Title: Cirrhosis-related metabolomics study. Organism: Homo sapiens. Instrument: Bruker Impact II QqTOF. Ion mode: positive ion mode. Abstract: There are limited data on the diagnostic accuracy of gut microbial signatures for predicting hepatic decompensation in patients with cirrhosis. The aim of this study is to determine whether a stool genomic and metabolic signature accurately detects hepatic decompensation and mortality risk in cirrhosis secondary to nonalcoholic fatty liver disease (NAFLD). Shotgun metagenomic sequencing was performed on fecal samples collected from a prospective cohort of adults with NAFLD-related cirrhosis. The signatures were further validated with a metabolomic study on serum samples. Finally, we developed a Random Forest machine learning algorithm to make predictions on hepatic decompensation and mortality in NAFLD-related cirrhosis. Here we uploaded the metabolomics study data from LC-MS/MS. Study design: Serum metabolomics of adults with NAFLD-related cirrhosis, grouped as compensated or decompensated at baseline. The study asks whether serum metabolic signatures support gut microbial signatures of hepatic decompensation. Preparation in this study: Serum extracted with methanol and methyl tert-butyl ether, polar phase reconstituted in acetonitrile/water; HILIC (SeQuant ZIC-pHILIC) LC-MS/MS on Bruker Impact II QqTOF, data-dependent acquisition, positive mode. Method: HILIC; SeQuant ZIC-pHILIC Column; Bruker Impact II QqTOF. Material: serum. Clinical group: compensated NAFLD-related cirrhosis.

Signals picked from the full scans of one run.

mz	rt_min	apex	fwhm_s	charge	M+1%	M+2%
253.216	33.96	5.0e2	8	-	-	-
113.071	33.99	8.2e2	10	-	-	-
435.250	33.99	7.8e2	81	-	-	-
199.169	34.00	5.0e2	22	-	-	-
128.082	34.03	7.4e2	11	-	-	-
382.082	34.03	6.8e2	41	-	-	-
314.269	34.03	4.5e2	10	-	-	-
117.091	34.05	6.5e2	24	-	-	-
128.026	34.05	6.4e2	16	-	-	-
723.938	34.05	5.1e2	17	-	-	-
452.280	34.09	5.4e2	10	-	-	-
193.142	34.09	5.1e2	12	-	-	-
296.115	34.11	8.4e2	40	-	-	-
241.216	34.11	6.5e2	33	-	-	-
123.083	34.11	6.1e2	9	-	-	-
391.284	34.12	6.1e2	19	-	-	-
102.128	34.12	5.8e2	13	-	-	-
163.131	34.12	5.6e2	12	-	-	-
132.065	34.16	7.0e2	6	-	-	-
159.065	34.16	6.1e2	11	-	-	-
382.082	34.17	7.2e2	39	-	-	-
109.102	34.17	5.9e2	4	-	-	-
227.200	34.17	5.2e2	9	-	-	-
213.148	34.17	4.4e2	7	-	-	-
89.059	34.19	8.0e2	38	-	-	-
155.106	34.19	5.8e2	27	-	-	-
279.230	34.19	4.5e2	8	-	-	-
251.185	34.19	7.2e2	69	-	-	-
168.071	34.21	9.0e2	42	-	-	-
340.035	34.22	9.4e2	24	-	-	-
166.096	34.22	7.9e2	14	-	-	-
283.227	34.23	7.2e2	12	-	-	-
171.101	34.23	5.0e2	6	-	-	-
723.940	34.23	4.8e2	14	-	-	-
110.060	34.26	7.1e2	79	-	-	-
162.075	34.30	5.5e2	13	-	-	-
89.071	34.30	5.1e2	13	-	-	-
163.075	34.30	4.1e2	5	-	-	-
251.987	34.31	6.2e2	26	-	-	-
255.194	34.31	5.9e2	19	-	-	-
437.268	34.31	4.4e2	6	-	-	-
144.982	34.31	4.3e2	6	-	-	-
133.104	34.33	6.1e2	17	-	-	-
325.311	34.33	5.5e2	7	-	-	-
339.348	34.33	5.3e2	14	-	-	-
435.251	34.37	6.0e2	15	-	-	-
107.071	34.37	4.2e2	13	-	-	-
332.286	34.37	5.0e2	15	-	-	-
181.071	34.37	4.9e2	7	-	-	-
159.065	34.41	5.5e2	20	-	-	-
378.089	34.41	3.8e2	9	-	-	-
113.071	34.42	7.4e2	16	-	-	-
118.122	34.42	6.8e2	9	-	-	-
314.145	34.45	6.0e2	12	-	-	-
137.070	34.46	8.7e2	33	-	-	-
244.190	34.49	5.6e2	27	-	-	-
286.238	34.50	6.2e2	10	-	-	-
128.026	34.53	5.7e2	29	-	-	-
153.065	34.53	6.3e2	38	-	-	-
241.216	34.56	6.5e2	27	-	-	-
193.143	34.56	5.1e2	11	-	-	-
299.260	34.56	4.9e2	7	-	-	-
113.071	34.56	4.8e2	5	-	-	-
723.940	34.56	4.0e2	14	-	-	-
117.091	34.57	5.6e2	20	-	-	-
348.309	34.57	5.3e2	16	-	-	-
352.175	34.57	3.9e2	7	-	-	-
419.314	34.61	5.1e2	13	-	-	-
344.228	34.61	4.7e2	14	-	-	-
393.242	34.61	6.2e2	11	-	-	-
115.086	34.65	6.5e2	31	-	-	-
313.272	34.65	5.3e2	26	-	-	-
171.101	34.66	5.1e2	16	-	-	-
227.174	34.70	6.3e2	16	-	-	-
168.071	34.70	5.2e2	8	-	-	-
229.198	34.71	6.4e2	35	-	-	-
426.211	34.71	5.1e2	9	-	-	-
723.932	34.71	3.8e2	11	-	-	-
364.046	34.75	7.1e2	93	-	-	-
181.071	34.76	5.3e2	20	-	-	-
241.179	34.76	4.8e2	27	-	-	-
399.251	34.76	4.5e2	18	-	-	-
384.203	34.76	3.8e2	9	-	-	-
123.081	34.80	4.7e2	18	-	-	-
435.249	34.80	4.7e2	15	-	-	-
193.142	34.80	4.5e2	6	-	-	-
696.926	34.80	4.8e2	14	-	-	-
360.317	34.80	4.0e2	12	-	-	-
348.311	34.82	5.1e2	10	-	-	-
325.309	34.85	5.5e2	21	-	-	-
199.167	34.85	4.8e2	6	-	-	-
124.040	34.85	4.8e2	16	-	-	-
437.265	34.86	4.5e2	9	-	-	-
283.261	34.92	7.6e2	6	-	-	-
162.076	34.94	4.2e2	9	-	-	-
